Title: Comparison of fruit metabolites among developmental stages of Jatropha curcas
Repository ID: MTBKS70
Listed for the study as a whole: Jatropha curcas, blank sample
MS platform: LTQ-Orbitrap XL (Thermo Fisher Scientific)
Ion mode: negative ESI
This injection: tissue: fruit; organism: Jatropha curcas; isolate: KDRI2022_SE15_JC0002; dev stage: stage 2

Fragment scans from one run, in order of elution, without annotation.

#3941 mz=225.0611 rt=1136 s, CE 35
strong (>30%): 179.038

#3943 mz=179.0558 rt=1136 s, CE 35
strong (>30%): 161.018 89.031 142.991
medium (5-30%): 118.956 130.997 113.088 87.079 164.182 135.075
weak (<5%): 117.090

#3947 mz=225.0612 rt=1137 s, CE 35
strong (>30%): 178.966
weak (<5%): 207.102

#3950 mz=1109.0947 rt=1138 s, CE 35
strong (>30%): 1048.740 972.837
medium (5-30%): 934.925 932.907
weak (<5%): 671.053 802.910 990.737 501.021 944.862 946.922

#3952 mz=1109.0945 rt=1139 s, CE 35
strong (>30%): 1048.704 972.780
medium (5-30%): 934.886 932.877
weak (<5%): 670.983 944.804 990.993 463.043 802.947 946.930

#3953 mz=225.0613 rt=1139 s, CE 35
strong (>30%): 178.994
weak (<5%): 207.068

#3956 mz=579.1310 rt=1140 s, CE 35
strong (>30%): 459.074 489.048
medium (5-30%): 399.117 369.069 519.139 561.107 441.093 429.123
weak (<5%): 289.071 471.109

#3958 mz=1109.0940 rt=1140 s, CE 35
strong (>30%): 1048.720 972.761
medium (5-30%): 934.897 932.889
weak (<5%): 671.049 990.797 944.861 946.865 802.963 501.141

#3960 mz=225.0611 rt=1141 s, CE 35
strong (>30%): 179.020
weak (<5%): 207.084

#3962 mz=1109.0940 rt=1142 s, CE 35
strong (>30%): 1049.774 1049.025 973.843
medium (5-30%): 936.047 972.979 933.913 935.111 933.011
weak (<5%): 672.016 945.909

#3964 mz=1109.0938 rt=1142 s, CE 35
strong (>30%): 1048.860 972.820 934.935
medium (5-30%): 932.832 1048.231
weak (<5%): 670.940 972.220 944.889 990.796 633.024

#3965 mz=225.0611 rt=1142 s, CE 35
strong (>30%): 178.995
weak (<5%): 207.049

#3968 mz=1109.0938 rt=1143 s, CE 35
strong (>30%): 1049.934 973.854 1049.184
medium (5-30%): 935.900 933.958 973.019 935.113
weak (<5%): 932.998 945.924 672.050

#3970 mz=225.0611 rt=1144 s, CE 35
strong (>30%): 178.989
weak (<5%): 207.130

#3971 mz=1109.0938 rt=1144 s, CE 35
strong (>30%): 1048.785 972.819
medium (5-30%): 934.962 932.834
weak (<5%): 671.000 990.878 944.946 946.849 802.928 463.081

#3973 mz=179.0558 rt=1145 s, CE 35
strong (>30%): 161.054 142.981 89.033
medium (5-30%): 118.961 131.017 113.021 87.051 149.007 135.078 106.967

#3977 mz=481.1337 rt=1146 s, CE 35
strong (>30%): 435.098
medium (5-30%): 459.117 463.112
weak (<5%): 273.132 437.144 301.074 467.196 287.038 313.247 354.894

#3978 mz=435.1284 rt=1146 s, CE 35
strong (>30%): 136.993 289.057 271.061
medium (5-30%): 297.127 125.134 313.154
weak (<5%): 227.094 253.086 245.185

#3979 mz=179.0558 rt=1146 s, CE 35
strong (>30%): 160.971 89.042 142.980
medium (5-30%): 118.913 112.985 131.051 135.031 86.989 141.060 158.944

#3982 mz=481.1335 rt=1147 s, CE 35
strong (>30%): 435.206
medium (5-30%): 463.067
weak (<5%): 458.988 273.111 437.093 445.044 354.965

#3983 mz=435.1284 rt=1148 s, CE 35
strong (>30%): 137.024 289.048 271.060
medium (5-30%): 297.146 313.171
weak (<5%): 125.076 253.196 245.176 227.130

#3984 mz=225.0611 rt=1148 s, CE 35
strong (>30%): 178.962
weak (<5%): 207.130

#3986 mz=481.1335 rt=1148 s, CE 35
strong (>30%): 472.967
medium (5-30%): 436.082 459.927 463.105 451.047 438.067 464.144 424.167
weak (<5%): 301.134 468.037

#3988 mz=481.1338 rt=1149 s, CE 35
strong (>30%): 435.031
medium (5-30%): 463.136
weak (<5%): 355.139 283.090

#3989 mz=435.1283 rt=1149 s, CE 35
strong (>30%): 137.022 289.114 271.112
medium (5-30%): 297.080 125.036
weak (<5%): 313.083 227.101 253.042 245.234 145.065

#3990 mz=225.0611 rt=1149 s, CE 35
strong (>30%): 178.977
weak (<5%): 207.099

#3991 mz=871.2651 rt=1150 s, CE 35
strong (>30%): 435.078
weak (<5%): 289.083 271.026

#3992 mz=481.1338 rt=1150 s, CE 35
strong (>30%): 472.947
medium (5-30%): 436.028 451.000 463.103 459.844 464.035
weak (<5%): 438.098 446.139 424.168 301.055

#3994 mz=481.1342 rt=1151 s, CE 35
strong (>30%): 435.124
medium (5-30%): 463.031
weak (<5%): 355.033 283.095 193.023 436.898 319.183

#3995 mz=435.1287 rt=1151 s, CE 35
strong (>30%): 137.020 289.160 271.051
medium (5-30%): 297.103 125.038
weak (<5%): 313.179 227.121 245.202 253.186

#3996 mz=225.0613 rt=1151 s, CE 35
strong (>30%): 178.948
weak (<5%): 206.990

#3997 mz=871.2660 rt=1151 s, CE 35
strong (>30%): 435.124
weak (<5%): 289.142

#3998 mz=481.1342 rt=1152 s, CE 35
strong (>30%): 472.911
medium (5-30%): 451.097 460.004 436.181 464.148
weak (<5%): 438.117 424.080 473.571 446.276 437.041

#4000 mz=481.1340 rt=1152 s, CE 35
strong (>30%): 435.109 463.147
medium (5-30%): 355.046 462.485
weak (<5%): 193.089 283.060 459.083 437.008 301.201

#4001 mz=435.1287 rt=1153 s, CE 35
strong (>30%): 137.004 289.022 271.052
medium (5-30%): 297.066 125.132 313.117
weak (<5%): 227.183 245.185 145.039 253.156

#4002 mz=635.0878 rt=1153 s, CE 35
strong (>30%): 465.030
weak (<5%): 483.099

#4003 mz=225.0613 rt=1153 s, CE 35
strong (>30%): 179.010
weak (<5%): 207.130

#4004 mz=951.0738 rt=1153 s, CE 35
strong (>30%): 932.826
weak (<5%): 300.993 612.895 914.946 445.095 461.149

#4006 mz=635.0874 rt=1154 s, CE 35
strong (>30%): 465.012
weak (<5%): 483.027

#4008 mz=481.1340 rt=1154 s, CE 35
strong (>30%): 435.112 463.024
medium (5-30%): 355.134 283.040
weak (<5%): 193.057 437.234 301.357 459.037

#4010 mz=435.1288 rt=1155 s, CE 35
strong (>30%): 137.031 289.024 271.072
medium (5-30%): 297.097 125.141
weak (<5%): 313.018 227.163 245.052 145.103 253.060

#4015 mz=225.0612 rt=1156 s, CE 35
strong (>30%): 179.036
weak (<5%): 207.111

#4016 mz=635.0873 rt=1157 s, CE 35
strong (>30%): 466.072 465.087
weak (<5%): 484.047

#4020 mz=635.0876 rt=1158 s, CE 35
strong (>30%): 465.037
weak (<5%): 483.158

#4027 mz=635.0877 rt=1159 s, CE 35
strong (>30%): 465.045
medium (5-30%): 483.023

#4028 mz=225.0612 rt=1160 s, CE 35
strong (>30%): 178.968
weak (<5%): 207.166

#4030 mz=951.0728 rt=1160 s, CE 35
strong (>30%): 932.827
weak (<5%): 301.039 613.027 914.843 445.117

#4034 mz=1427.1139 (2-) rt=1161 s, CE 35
strong (>30%): 1321.222

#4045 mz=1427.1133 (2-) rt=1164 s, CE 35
strong (>30%): 1383.041
medium (5-30%): 1399.971

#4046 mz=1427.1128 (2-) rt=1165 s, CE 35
strong (>30%): 1428.507

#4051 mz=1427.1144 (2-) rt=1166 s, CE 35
strong (>30%): 1428.843

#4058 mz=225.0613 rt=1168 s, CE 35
strong (>30%): 178.939

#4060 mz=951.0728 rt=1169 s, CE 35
strong (>30%): 932.836
weak (<5%): 300.988 613.047 914.863 445.049

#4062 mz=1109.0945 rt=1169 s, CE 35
strong (>30%): 1048.701 972.830
medium (5-30%): 934.930 932.984
weak (<5%): 671.019 944.918 990.947 500.959 803.063 946.874

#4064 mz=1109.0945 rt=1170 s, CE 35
strong (>30%): 1049.816 973.908
medium (5-30%): 935.980 1049.151 973.224 933.921 935.129
weak (<5%): 933.008 672.047 991.958

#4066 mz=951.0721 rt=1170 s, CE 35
strong (>30%): 932.846
weak (<5%): 301.099 612.913 915.013 445.090 461.145

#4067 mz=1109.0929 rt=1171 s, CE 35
strong (>30%): 1048.729 972.802
medium (5-30%): 934.840 932.898
weak (<5%): 670.890 990.890 944.947 501.081 463.020 613.065

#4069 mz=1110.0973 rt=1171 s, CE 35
strong (>30%): 1049.888 1049.230 973.950
medium (5-30%): 936.052 933.870 972.930 935.109
weak (<5%): 932.979 672.004 945.775

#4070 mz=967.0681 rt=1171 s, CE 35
strong (>30%): 948.696
medium (5-30%): 905.006
weak (<5%): 930.859 922.823 886.845 904.338

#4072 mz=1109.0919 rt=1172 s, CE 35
strong (>30%): 1048.733 972.796
medium (5-30%): 934.901 932.854
weak (<5%): 670.974 990.894 944.891 946.842 501.145 803.066
